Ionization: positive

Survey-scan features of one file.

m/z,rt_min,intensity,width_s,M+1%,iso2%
652.677,14.36,7.1e0,4,-,-
149.027,14.37,8.1e0,4,-,-
100.013,14.38,2.5e1,17,-,-
156.995,14.38,1.4e1,4,-,-
250.866,14.38,8.1e0,5,-,-
443.340,14.39,1.7e1,6,-,-
567.551,14.39,7.1e0,4,-,-
490.468,14.40,7.1e0,3,-,-
142.991,14.41,2.5e1,12,-,-
592.588,14.41,1.6e1,4,-,-
421.354,14.41,9.1e0,5,-,-
544.503,14.41,9.1e0,3,-,-
505.478,14.41,7.1e0,3,-,-
140.996,14.42,4.7e1,12,-,-
245.886,14.42,3.1e1,13,-,-
606.591,14.42,1.4e1,6,-,-
258.912,14.42,1.4e1,4,-,-
244.897,14.42,1.4e1,5,-,-
117.966,14.42,1.3e1,5,-,-
100.966,14.42,8.7e0,4,-,-
702.534,14.42,7.1e0,7,-,-
145.957,14.43,3.1e1,10,-,-
408.364,14.43,1.3e1,7,-,-
447.253,14.43,1.2e1,3,-,-
577.569,14.43,8.4e0,5,-,-
522.501,14.44,1.5e1,3,-,-
286.904,14.44,1.3e1,4,-,-
102.128,14.44,8.1e0,10,-,-
672.500,14.44,7.1e0,7,-,-
568.593,14.45,1.3e1,3,-,-
524.518,14.45,1.1e1,5,-,-
528.439,14.45,8.1e0,4,-,-
378.357,14.46,1.2e1,10,-,-
101.969,14.46,9.1e0,7,-,-
113.969,14.47,1.2e1,4,-,-
621.628,14.47,7.1e0,4,-,-
480.439,14.49,1.9e1,4,-,-
101.069,14.49,2.3e1,6,-,-
256.920,14.49,1.2e1,3,-,-
634.629,14.49,1.2e1,4,-,-
